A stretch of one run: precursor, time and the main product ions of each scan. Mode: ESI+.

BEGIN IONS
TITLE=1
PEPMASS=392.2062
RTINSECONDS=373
105.0693 477
120.0424 765
143.0821 486
144.1061 477
159.1251 495
224.0581 450
240.0109 522
241.0106 702
257.0926 459
258.1111 513
333.2232 666
369.1731 999
372.2123 549
375.3384 504
END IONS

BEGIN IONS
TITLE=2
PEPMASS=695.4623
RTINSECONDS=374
165.0491 126
191.0670 420
257.1089 145
337.2359 371
342.2205 119
359.2199 999
360.2209 250
361.2365 333
363.1867 226
381.2012 262
383.2183 308
384.2157 200
385.2320 171
413.2644 137
END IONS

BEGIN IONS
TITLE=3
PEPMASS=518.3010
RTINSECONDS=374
316.1662 118
371.2168 129
372.2291 278
373.2304 123
375.1791 138
384.2313 79
426.2398 358
427.2420 102
431.2463 84
486.2614 999
487.2632 253
488.2628 85
515.3062 136
516.3082 77
END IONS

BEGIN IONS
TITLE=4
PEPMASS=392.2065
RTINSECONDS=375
105.0753 378
157.1063 398
174.9252 364
189.1266 364
229.9387 358
239.0953 418
249.1671 999
253.7794 358
286.1213 405
338.2280 418
353.7805 500
372.2047 830
372.2881 580
386.0397 418
END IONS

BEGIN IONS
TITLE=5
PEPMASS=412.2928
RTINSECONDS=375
185.0836 457
198.0890 457
199.0900 196
217.1967 184
235.1292 554
254.0584 205
297.2077 666
314.2246 342
329.1899 420
337.2311 999
338.2541 308
353.2091 205
371.1609 243
394.2672 187
END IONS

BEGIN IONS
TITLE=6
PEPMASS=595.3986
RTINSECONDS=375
239.0945 490
302.1560 509
319.2248 999
327.2184 445
327.2472 509
347.1697 445
375.1919 500
383.2344 454
422.2901 463
509.2711 808
522.1939 463
570.3397 454
579.2685 472
593.4748 690
END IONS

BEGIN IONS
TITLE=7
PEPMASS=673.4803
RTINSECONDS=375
191.0680 383
232.1462 162
235.1288 363
257.1105 183
337.2351 244
341.2114 333
359.2184 999
360.2241 185
361.2328 520
362.2364 178
363.2438 224
392.1918 480
393.2019 160
394.1931 148
END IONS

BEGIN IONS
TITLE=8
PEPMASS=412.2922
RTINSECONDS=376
181.1526 223
185.0811 505
198.0902 312
217.0734 276
235.1262 334
240.1362 345
263.1213 221
297.2085 500
298.2124 314
326.2104 226
329.1955 262
337.2332 999
338.2106 257
394.2688 320
END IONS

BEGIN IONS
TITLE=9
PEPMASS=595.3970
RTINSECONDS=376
253.1398 458
301.1369 479
319.2198 549
331.1695 542
495.2441 746
509.2380 465
509.2855 465
510.2772 528
537.2870 999
551.2532 500
568.2759 514
569.2830 915
569.3176 845
579.2816 535
END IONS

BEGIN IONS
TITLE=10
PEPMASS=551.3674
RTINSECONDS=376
145.0990 469
175.1122 999
231.1592 510
234.1360 639
237.1042 579
280.2461 479
285.2338 519
287.1386 510
320.1853 510
327.2366 510
392.1932 469
465.1869 639
531.3811 539
533.1804 510
END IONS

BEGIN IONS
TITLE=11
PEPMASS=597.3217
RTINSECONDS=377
435.2169 159
481.2265 150
495.2321 141
509.2546 119
509.2884 126
537.2884 527
538.2812 234
551.2943 138
566.2868 139
568.2612 124
569.2763 259
569.3098 178
570.3068 205
595.3835 999
END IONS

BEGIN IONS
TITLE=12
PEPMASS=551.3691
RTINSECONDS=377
152.0583 401
171.0599 450
189.0804 467
190.0912 418
199.1045 483
227.0971 565
285.0661 516
302.8866 401
311.1198 508
408.1675 401
465.2358 999
468.1699 410
549.2533 401
549.2963 524
END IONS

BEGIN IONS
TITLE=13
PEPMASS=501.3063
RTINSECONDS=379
118.0887 476
147.0924 484
177.0918 999
236.1207 611
248.1634 476
268.2013 722
318.1666 563
319.2356 468
327.1395 452
350.2348 460
432.7507 468
448.2367 452
485.3525 912
499.1978 523
END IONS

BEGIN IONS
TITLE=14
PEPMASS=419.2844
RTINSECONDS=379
134.0314 764
157.1189 837
189.1678 749
215.1085 749
219.1716 735
223.0974 910
245.0611 735
249.0605 749
277.1144 823
337.2343 910
368.2422 999
374.1506 823
381.3170 837
403.3903 778
END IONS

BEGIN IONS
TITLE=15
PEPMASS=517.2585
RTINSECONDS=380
133.1013 514
173.0439 552
189.1241 514
308.1477 561
312.2612 495
318.0873 580
327.2280 561
372.1466 618
424.5135 552
426.2491 666
463.2351 504
481.3820 514
500.3117 504
515.3346 999
END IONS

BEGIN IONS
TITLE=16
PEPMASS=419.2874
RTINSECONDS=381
114.0233 360
155.0709 404
165.0953 411
168.1022 419
200.1135 448
235.0961 404
262.1619 433
291.1238 411
293.1367 411
333.1676 536
333.2672 389
337.2286 999
403.3570 500
417.2731 419
END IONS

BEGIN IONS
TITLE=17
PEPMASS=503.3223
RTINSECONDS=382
177.0919 134
206.0969 134
222.1848 145
236.1297 117
248.1478 999
250.1789 127
272.1639 644
273.1618 124
290.1710 175
318.1639 162
390.2261 447
391.2261 170
433.1996 126
501.2954 538
END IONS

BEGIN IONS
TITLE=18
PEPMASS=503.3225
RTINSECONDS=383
177.0912 169
205.1224 130
236.1266 177
248.1476 999
272.1619 593
273.1677 191
276.1738 152
290.1734 151
293.1197 120
318.1698 269
390.2248 405
433.1975 216
485.3501 263
501.2934 259
END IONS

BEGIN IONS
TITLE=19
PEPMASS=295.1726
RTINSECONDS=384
102.0931 246
107.0527 307
109.1011 363
141.0939 307
155.1066 273
159.1177 430
160.1342 999
161.1468 329
223.1748 257
260.1385 251
279.2286 714
289.1424 474
293.2077 313
293.2422 971
END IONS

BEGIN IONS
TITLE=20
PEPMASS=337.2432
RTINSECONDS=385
166.0999 59
177.1283 93
178.1344 70
207.1003 999
208.1016 62
240.1993 73
252.2323 65
268.2281 91
275.1949 96
290.1505 65
303.2250 69
319.2216 153
320.2325 59
335.1930 63
END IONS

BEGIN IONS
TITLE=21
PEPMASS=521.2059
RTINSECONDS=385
138.0387 865
211.0568 577
218.1011 999
220.0367 621
229.0942 655
285.0930 644
288.1015 944
310.0890 633
368.1776 588
385.1106 588
388.1814 621
440.1741 610
486.2863 633
518.2924 777
END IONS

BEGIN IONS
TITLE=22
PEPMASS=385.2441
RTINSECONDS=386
95.0139 155
111.1189 158
136.0799 163
159.1228 180
179.0695 999
180.0807 275
215.0997 210
219.1041 215
256.1446 310
259.1390 218
297.1427 245
297.1905 166
324.3258 185
367.2289 340
END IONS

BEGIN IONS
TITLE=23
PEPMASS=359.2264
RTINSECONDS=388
155.1046 194
161.0917 222
185.1315 211
190.1018 270
193.0849 788
194.0873 234
229.0809 999
230.0833 200
277.2237 326
305.2444 273
319.2172 203
341.2069 340
357.2056 560
359.2215 284
END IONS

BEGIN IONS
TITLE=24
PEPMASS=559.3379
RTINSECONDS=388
204.1095 519
229.0804 490
253.1173 634
268.0891 999
281.1072 567
354.1957 557
393.1963 567
399.2880 711
466.1823 567
471.2776 500
475.1856 615
499.3279 615
512.3075 500
544.2477 548
END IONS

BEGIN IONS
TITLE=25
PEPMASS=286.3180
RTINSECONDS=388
119.0851 494
131.1084 505
137.1283 459
151.1468 528
171.1150 815
173.1431 482
204.1293 597
206.1953 597
213.1287 471
252.2508 574
266.2444 528
267.9741 632
269.2303 632
284.3325 999
END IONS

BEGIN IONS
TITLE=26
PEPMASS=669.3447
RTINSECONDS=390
319.2239 183
363.2398 214
403.2271 214
521.2606 210
534.2512 214
535.2686 203
536.2713 187
578.2915 176
595.2896 999
596.2946 615
597.3018 701
598.3050 263
609.3030 289
667.3175 194
END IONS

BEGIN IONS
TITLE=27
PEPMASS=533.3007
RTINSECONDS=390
125.0300 47
138.0389 47
167.0665 38
206.1010 55
248.1465 999
249.1494 298
250.1439 68
381.9669 57
433.1958 328
434.2017 142
435.1884 89
436.2001 52
451.2066 253
452.2076 66
END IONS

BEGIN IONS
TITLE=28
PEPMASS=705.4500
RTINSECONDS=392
244.1174 263
246.1359 341
248.1400 395
263.1610 423
264.1462 498
265.1937 263
278.1053 999
279.1054 280
295.1368 609
385.2287 481
397.1862 329
417.2020 411
645.2634 288
703.4097 345
END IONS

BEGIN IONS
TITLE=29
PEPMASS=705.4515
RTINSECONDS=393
133.0908 204
139.0414 251
259.1025 228
263.1565 999
264.1500 254
278.1024 973
296.1214 270
358.1716 234
385.2308 465
386.2394 290
417.2036 633
418.2000 277
501.2855 211
703.4113 290
END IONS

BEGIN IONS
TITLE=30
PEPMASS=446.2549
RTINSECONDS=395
134.1169 825
150.0604 999
183.9965 873
206.0972 777
214.1757 904
238.1806 809
262.0992 793
263.1567 809
273.1938 841
275.1671 777
287.1925 777
363.1896 889
386.7085 825
443.2401 841
END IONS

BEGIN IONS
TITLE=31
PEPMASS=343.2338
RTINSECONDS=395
131.0872 103
141.0749 269
146.0687 103
147.1173 120
149.1382 103
161.0987 97
173.1432 116
185.1452 116
188.1539 118
282.1208 135
283.1564 168
287.1948 111
301.2083 149
341.2078 999
END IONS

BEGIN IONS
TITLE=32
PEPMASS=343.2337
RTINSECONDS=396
119.0807 350
129.0662 215
141.0789 234
146.1118 280
159.1239 219
178.1366 208
187.1481 208
191.1097 242
195.1377 530
201.1698 246
289.1780 227
303.1906 200
310.1408 200
341.2069 999
END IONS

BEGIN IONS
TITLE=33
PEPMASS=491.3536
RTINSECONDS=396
191.1950 104
265.1489 999
266.1451 133
267.1601 112
276.1328 149
283.1580 760
284.1606 356
301.1684 336
302.1741 239
380.2390 107
449.1866 115
453.2951 211
477.3606 136
489.1627 149
END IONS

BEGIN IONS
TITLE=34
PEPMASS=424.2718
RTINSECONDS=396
161.0970 150
178.1263 115
196.0899 91
197.0762 670
198.0750 117
199.0696 130
200.0737 83
214.0981 165
216.0978 96
311.1541 88
392.2346 999
393.2403 174
394.2323 272
394.2859 105
END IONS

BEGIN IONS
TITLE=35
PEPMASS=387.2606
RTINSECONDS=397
117.0695 93
159.1224 117
179.0778 96
184.0881 93
199.1125 93
216.1129 235
217.1157 228
278.1033 91
305.2110 94
384.2356 93
385.1715 122
385.2288 105
385.2883 93
387.2556 999
END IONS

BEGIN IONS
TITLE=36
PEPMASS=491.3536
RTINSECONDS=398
125.0934 92
259.1407 67
265.1459 999
266.1513 178
269.1473 116
283.1570 828
284.1617 209
285.1591 111
301.1681 452
317.1870 69
317.2260 69
376.2129 77
474.3309 65
489.2365 79
END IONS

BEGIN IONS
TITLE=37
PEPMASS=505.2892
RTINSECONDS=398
191.0655 188
278.0967 207
279.1068 203
280.1174 573
281.1197 447
298.1260 447
299.1306 478
327.2333 219
353.2087 999
354.2072 228
393.1867 302
487.2671 586
488.2613 395
503.3114 487
END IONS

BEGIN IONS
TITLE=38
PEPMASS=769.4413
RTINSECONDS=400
135.1185 211
163.1110 382
246.1304 392
247.1374 283
248.1510 235
278.1050 999
279.1052 263
280.1053 225
385.2270 190
387.2469 705
388.2516 231
403.2761 238
450.1827 252
630.3300 242
END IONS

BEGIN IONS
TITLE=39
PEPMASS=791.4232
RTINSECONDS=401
138.0381 288
248.1501 293
341.2160 585
363.2342 311
407.1765 999
408.1812 423
411.2622 297
417.2213 376
435.1888 293
457.1963 293
473.1703 441
474.1824 562
680.2325 288
789.4185 274
END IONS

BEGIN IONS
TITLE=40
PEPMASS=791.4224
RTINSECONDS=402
161.0909 306
180.0508 476
190.1209 311
192.1066 364
244.1304 329
306.1248 306
314.0525 323
341.2194 858
363.2445 358
382.1754 376
407.1789 564
408.1826 999
409.1828 329
462.2644 317
END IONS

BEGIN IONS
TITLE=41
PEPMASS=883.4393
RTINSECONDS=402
166.0677 161
246.1292 605
248.1493 189
276.0866 220
278.1027 999
279.1090 314
280.0950 199
310.0742 278
342.1906 163
385.2301 310
417.2036 358
450.1839 364
492.1908 184
744.3012 167
END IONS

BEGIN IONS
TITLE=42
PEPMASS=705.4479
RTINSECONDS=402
246.1299 380
248.1438 239
263.1564 785
264.1402 421
278.1042 997
279.1063 320
295.1334 227
363.2510 218
385.2298 999
386.2345 218
387.2182 198
401.2277 214
417.2021 218
703.4180 576
END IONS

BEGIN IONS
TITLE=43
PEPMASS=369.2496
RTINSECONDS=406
117.0746 412
143.0808 656
149.1326 427
208.1366 427
213.1548 412
248.1755 488
249.1480 419
280.1172 427
296.1445 473
304.1925 442
345.1484 458
353.2430 534
367.1906 999
367.2238 587
END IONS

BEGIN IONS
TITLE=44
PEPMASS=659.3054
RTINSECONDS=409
263.1530 347
278.1060 500
355.0308 311
385.1758 464
421.2068 311
434.2061 317
509.2496 353
537.2950 999
538.2807 429
562.3024 370
565.2786 646
579.3039 435
631.2466 353
657.2628 358
END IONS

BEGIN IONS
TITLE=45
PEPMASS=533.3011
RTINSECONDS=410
138.0382 111
139.0803 95
166.0669 90
206.0972 82
207.1045 136
248.1463 999
249.1496 466
280.1123 77
285.9863 75
306.1385 82
323.2213 98
433.1960 230
434.2031 156
531.3683 109
END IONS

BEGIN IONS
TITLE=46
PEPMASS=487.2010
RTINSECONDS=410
107.0834 965
145.1060 878
185.1288 775
189.0855 844
229.1098 775
237.0795 844
247.0705 878
265.9620 878
281.1224 999
312.0743 775
343.2146 775
344.2363 775
412.2079 775
440.8120 861
END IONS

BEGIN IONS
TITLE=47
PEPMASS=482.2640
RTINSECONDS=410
117.0725 518
165.0374 490
181.0961 647
218.0829 601
231.0984 999
243.9440 481
275.1164 527
276.1194 564
292.1730 527
299.2014 916
317.1273 481
341.1978 601
451.2189 500
464.2507 490
END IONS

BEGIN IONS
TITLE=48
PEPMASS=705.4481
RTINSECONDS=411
130.0105 213
246.1337 277
249.1396 333
261.1536 225
263.1591 658
264.1418 430
271.1227 217
278.1024 999
279.1035 352
383.1925 228
385.2298 827
386.2377 618
701.4260 367
703.4103 830
END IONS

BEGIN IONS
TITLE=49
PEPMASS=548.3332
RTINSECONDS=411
194.0768 544
278.1013 276
308.1463 999
319.0220 272
324.1375 327
344.2191 578
362.2316 293
380.1743 348
381.1740 315
458.2859 264
476.2993 455
477.2983 259
482.2474 289
500.2040 319
END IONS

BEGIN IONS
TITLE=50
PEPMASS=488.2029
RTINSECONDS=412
184.0961 666
187.9818 692
203.1498 615
235.0924 640
271.1586 666
271.1979 679
272.1718 717
301.7235 781
303.2529 602
337.2404 743
401.2786 717
424.3403 679
429.1198 666
486.2967 999
END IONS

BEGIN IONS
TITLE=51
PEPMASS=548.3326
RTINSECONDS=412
148.0782 299
194.0768 268
289.1644 299
289.1948 281
308.1440 519
324.1433 359
325.1807 268
344.2178 420
362.2195 299
380.1767 545
458.2923 342
476.2984 999
477.2950 623
482.2513 294
END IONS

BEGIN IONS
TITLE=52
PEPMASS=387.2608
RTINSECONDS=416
177.0517 231
178.0949 692
215.1407 400
216.1465 207
218.1222 165
219.1004 281
259.1294 999
260.1330 242
277.1701 190
309.1946 247
369.2367 499
370.2377 189
385.2359 203
385.3172 194
END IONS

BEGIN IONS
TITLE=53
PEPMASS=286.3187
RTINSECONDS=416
95.0872 313
111.1266 467
121.1037 258
137.1373 291
143.0877 291
145.1057 291
165.0179 231
173.0406 313
190.1205 231
239.1046 252
268.3037 796
272.1681 302
284.1620 247
284.3318 999
END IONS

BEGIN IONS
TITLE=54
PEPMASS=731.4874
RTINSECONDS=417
227.0721 60
263.1656 93
278.0953 74
377.2320 999
378.2303 158
379.2266 90
385.2277 57
388.2552 87
417.2092 75
555.1984 57
657.2776 99
658.2792 95
659.2698 59
661.8040 62
END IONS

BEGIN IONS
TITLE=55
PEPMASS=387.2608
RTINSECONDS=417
167.0681 204
178.0964 212
191.1842 159
195.0991 144
215.1420 270
219.1001 581
255.1737 143
259.1304 999
260.1381 221
289.2155 143
321.2401 141
322.1838 139
369.2443 339
385.2337 186
END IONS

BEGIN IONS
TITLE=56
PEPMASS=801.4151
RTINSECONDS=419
152.0532 298
246.1311 999
247.1371 281
248.1502 397
276.0870 248
278.1036 746
279.1058 239
281.0926 256
310.0720 287
385.2301 515
387.2434 250
417.2053 554
426.2560 262
799.4807 250
END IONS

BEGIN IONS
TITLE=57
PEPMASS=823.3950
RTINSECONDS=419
190.1154 278
214.1144 278
279.1148 262
328.2087 368
341.2188 999
355.1760 365
369.2351 291
373.1894 774
387.2498 274
406.1731 561
407.1781 737
408.1893 332
426.2577 639
440.1609 278
END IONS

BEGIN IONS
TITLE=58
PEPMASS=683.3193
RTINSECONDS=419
223.0913 168
387.2508 114
533.2007 115
535.2347 208
552.2601 112
567.2438 112
579.2560 397
580.2650 225
607.2567 599
608.2574 299
609.2839 302
619.2513 115
680.5092 135
683.3094 999
END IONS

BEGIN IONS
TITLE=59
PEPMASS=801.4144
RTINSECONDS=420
138.0338 327
163.1097 289
244.1165 296
246.1278 539
247.1356 334
263.1570 486
264.1433 353
278.1069 999
295.1348 357
385.2318 406
387.2359 273
388.2628 350
417.2073 532
426.2660 577
END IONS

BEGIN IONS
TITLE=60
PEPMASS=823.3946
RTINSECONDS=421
228.1321 402
328.2172 432
341.2187 618
342.2200 417
355.1797 452
373.1932 698
375.2263 311
406.1935 427
407.1783 477
408.2084 382
421.2290 417
426.2588 999
439.1414 342
514.2591 306
END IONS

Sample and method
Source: Cyanobacteria
Acquired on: maXis
Preparation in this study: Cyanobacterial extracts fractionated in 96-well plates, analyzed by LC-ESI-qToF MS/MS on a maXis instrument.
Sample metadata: method: LC-ESI-qToF MS/MS, maXis
Data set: Cyanobacteria
